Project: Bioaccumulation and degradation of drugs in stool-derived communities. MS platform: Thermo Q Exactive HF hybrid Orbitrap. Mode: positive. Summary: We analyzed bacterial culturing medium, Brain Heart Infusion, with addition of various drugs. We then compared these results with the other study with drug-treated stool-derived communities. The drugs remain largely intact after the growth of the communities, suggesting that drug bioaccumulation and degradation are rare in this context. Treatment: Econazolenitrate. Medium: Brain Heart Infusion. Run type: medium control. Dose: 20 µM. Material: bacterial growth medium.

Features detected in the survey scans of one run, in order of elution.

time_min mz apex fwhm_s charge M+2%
0.72 126.0551 1.1e7 5 1 -
0.72 236.9628 5.9e6 5 - -
0.72 227.1391 5.5e6 6 - -
0.72 155.0816 8.0e6 4 1 -
0.74 86.0605 3.5e7 3 1 -
0.74 146.0812 2.7e7 3 1 -
0.77 193.1700 7.9e6 6 1 -
0.77 98.0603 5.0e6 3 - -
0.77 79.0217 3.7e8 3 - -
0.79 110.0203 5.0e6 22 - -
0.79 98.0604 6.5e6 3 1 -
0.80 314.2075 1.1e7 7 1 2
0.80 141.9587 6.9e6 16 - -
0.81 182.9852 2.9e7 17 - -
0.81 179.1543 1.4e7 7 1 -
0.81 182.1289 6.5e6 9 1 -
0.82 140.0707 9.4e6 9 1 -
0.83 213.1387 7.1e6 6 1 -
0.84 165.1387 2.5e7 6 1 -
0.84 191.1543 8.7e6 5 1 -
0.85 293.1133 7.2e6 4 - -
0.85 124.0871 5.6e6 5 - -
0.87 151.1230 2.4e7 3 - -
0.87 199.1230 1.1e7 6 1 -
0.87 185.0922 8.0e6 5 1 -
0.87 157.0972 6.3e6 5 1 -
0.89 250.1163 6.9e6 5 1 -
0.90 79.0217 1.4e8 5 - -
0.90 298.0969 8.3e7 7 1 4
0.90 124.0871 6.5e6 3 - -
0.90 213.1234 6.1e6 11 1 -
0.91 228.1344 5.7e7 6 1 1
0.91 151.1230 3.5e7 3 1 -
0.91 211.1078 1.2e7 7 1 1
0.94 124.0871 7.3e6 4 - -
0.94 74.0969 5.7e6 5 - -
0.95 243.1341 1.0e7 5 1 -
0.96 185.1074 1.1e7 6 1 -
0.96 262.1188 5.7e6 7 1 -
0.96 186.0762 6.5e6 7 1 -
0.97 79.0218 5.8e7 2 - -
0.97 88.1125 5.4e6 9 - -
0.97 61.0402 5.3e6 5 - -
0.98 220.1180 6.0e7 4 1 1
0.99 242.1000 6.3e6 4 1 -
0.99 183.0917 5.6e6 4 - -
1.02 199.1078 3.5e7 7 1 1
1.03 242.1500 7.4e7 9 1 1
1.03 79.0217 4.9e7 3 - -
1.03 88.1125 5.0e6 4 - -
1.04 132.1021 2.5e7 13 1 -
1.04 225.1235 1.4e7 9 1 -
1.04 264.1321 1.4e7 6 1 -
1.04 86.0969 6.9e6 14 1 -
1.04 255.0064 5.0e6 6 1 -
1.04 185.0922 1.3e7 6 1 -
1.04 175.1078 1.3e7 5 1 -
1.06 79.0217 5.2e7 3 - -
1.06 411.2605 2.2e7 9 1 -
1.06 124.0395 3.6e7 5 1 -
1.06 330.2026 1.2e7 10 - -
1.08 79.0218 5.0e7 3 - -
1.08 124.0871 8.7e6 9 - -
1.08 276.1345 7.5e6 8 1 -
1.08 215.1391 5.4e6 8 1 7
1.08 88.1125 5.1e6 4 - -
1.08 102.1281 1.1e7 22 1 -
1.09 214.1187 1.3e7 6 - -
1.10 227.1027 4.4e7 4 1 1
1.10 427.2554 9.0e6 8 1 -
1.10 246.0909 5.0e6 7 - -
1.11 209.0922 8.7e6 9 1 -
1.13 140.0819 8.3e6 7 1 -
1.13 150.0775 6.8e6 7 1 -
1.13 195.1493 5.1e6 10 1 -
1.15 79.0218 4.2e7 2 - -
1.15 229.1184 5.2e6 6 1 -
1.18 137.1075 3.0e7 4 - -
1.18 171.0765 5.3e6 4 1 -
1.19 195.0766 2.5e7 7 - -
1.19 170.0813 2.0e7 8 1 2
1.19 178.1340 9.0e6 7 1 -
1.19 124.0871 8.8e6 7 - -
1.19 212.1031 6.5e7 7 1 -
1.19 226.1188 1.8e7 7 1 -
1.21 245.0956 6.6e7 8 1 -
1.21 184.1082 1.3e7 8 1 -
1.21 181.0972 9.2e6 8 - -
1.21 290.1534 6.2e6 7 1 -
1.22 137.1074 4.1e7 5 1 -
1.23 79.0217 4.2e7 5 - -
1.23 149.1075 9.3e6 7 1 -
1.24 88.1125 6.8e6 7 1 -
1.25 124.0871 9.4e6 4 - -
1.27 147.0765 6.7e6 2 - -
1.29 276.1345 4.5e7 9 1 1
1.29 228.1345 8.7e6 9 1 -
1.29 259.1079 5.2e6 8 - -
1.30 79.0217 3.9e7 5 - -
1.30 206.1025 1.6e7 7 1 1
1.30 86.0605 1.0e7 5 1 -
1.30 147.0765 8.9e6 3 1 -
1.34 124.0871 1.0e7 7 - -
1.34 183.1129 7.4e6 13 1 -
1.36 79.0217 2.6e7 4 - -
1.37 123.0919 3.0e7 8 1 -
1.38 118.0865 6.9e6 28 - -
1.38 135.0918 6.6e6 3 - -
1.38 167.1180 5.7e6 8 - -
1.40 135.0918 8.0e6 5 1 -
1.41 118.0865 7.6e6 8 - -
1.42 227.1028 2.7e7 5 1 1
1.42 124.0871 1.0e7 3 - -
1.44 427.2555 6.6e6 9 - -
1.45 158.0813 3.2e7 7 1 1
1.45 234.0851 6.0e6 6 1 -
1.47 74.0969 5.1e6 7 - -
1.47 212.1031 6.7e7 7 1 -
1.47 198.1854 8.7e6 118 - -
1.47 195.0766 5.1e6 8 1 -
1.50 196.1697 2.0e7 118 - -
1.50 74.0969 5.2e6 3 - -
1.54 79.0217 2.3e7 2 - -
1.54 184.0639 3.6e7 7 1 5
1.56 88.1125 1.3e7 7 - -
1.56 124.0871 1.2e7 8 - -
1.57 245.0956 3.8e7 8 1 4
1.59 109.0763 2.2e7 14 1 -
1.59 88.1125 1.7e7 3 1 -
1.59 226.1188 1.5e7 7 1 -
1.59 124.0871 1.3e7 2 1 -
1.61 136.0619 2.5e8 2 - -
1.62 118.0865 6.1e6 11 - -
1.62 74.0969 4.9e6 7 - -
1.63 328.1869 1.1e7 5 1 -
1.65 485.2610 1.1e7 4 1 4
1.65 153.1023 7.7e6 7 1 -
1.65 243.1341 6.5e7 5 1 1
1.65 378.1886 1.1e7 4 1 2
1.66 136.0618 4.1e8 4 1 -
1.66 137.0651 2.2e7 3 1 -
1.66 132.1021 1.2e7 8 - -
1.67 105.0702 3.2e7 7 1 -
1.67 122.0966 2.7e7 7 1 -
1.67 194.1653 8.8e6 5 1 -
1.68 186.0874 5.2e6 4 1 -
1.69 137.0459 1.3e8 1 - -
1.69 219.0799 1.7e7 4 1 4
1.69 272.1004 1.3e7 3 1 -
1.71 137.0459 2.0e8 3 1 -
1.71 206.1024 1.3e7 6 1 -
1.71 164.0820 2.9e7 4 1 -
1.71 124.0871 1.1e7 11 - -
1.71 88.1125 6.4e6 2 - -
1.71 74.0969 6.2e6 6 - -
1.72 404.1428 3.4e7 3 1 2
1.73 79.0217 2.2e7 3 - -
1.73 67.0253 5.4e6 4 - -
1.73 250.1048 1.1e7 2 1 -
1.73 200.1031 9.8e6 4 1 -
1.74 114.0664 1.1e9 2 - -
1.74 95.0608 1.6e7 2 1 -
1.75 268.1041 4.6e8 5 1 1
1.75 183.0765 5.6e6 4 - -
1.75 223.1442 5.6e6 3 1 -
1.76 95.0607 1.8e7 2 1 -
1.76 381.1631 6.0e6 4 1 -
1.77 114.0664 1.5e9 2 1 -
1.77 227.1251 3.8e8 3 1 -
1.77 115.0698 6.7e7 3 1 -
1.77 102.1281 1.8e7 15 - -
1.77 115.0635 1.6e7 3 1 -
1.77 129.1024 1.5e7 3 1 -
1.77 117.0853 7.9e6 3 - -
1.77 228.1222 7.9e6 3 - -
1.77 172.1194 7.3e6 3 - -
1.77 99.0920 7.0e6 3 - -
1.79 84.0812 1.1e7 6 - -
1.79 86.0969 1.1e7 5 - -
1.80 104.1072 2.4e9 2 - -
1.80 214.0897 5.2e7 31 1 4
1.81 113.1638 1.6e7 4 1 -
1.81 106.1115 6.0e6 4 - -
1.81 167.1180 5.5e6 4 1 -
1.82 105.1106 1.5e8 4 1 -
1.83 104.1072 2.6e9 2 1 -
1.83 167.0928 9.0e6 4 1 -
1.85 139.0867 5.0e6 7 1 12
1.86 102.1281 1.3e7 5 - -
1.86 132.1021 1.3e7 11 - -
1.86 409.2447 7.1e6 3 1 -
1.87 194.1653 1.9e7 4 1 -
1.87 124.0871 1.4e7 6 1 -
1.87 88.1125 1.1e7 11 - -
1.87 140.0819 9.4e6 3 1 -
1.87 156.0769 5.5e6 2 1 -
1.87 153.1023 5.4e6 4 1 -
1.88 211.1191 7.2e6 3 1 -
1.89 79.0217 1.3e7 20 - -
1.89 602.2648 5.9e6 7 - -
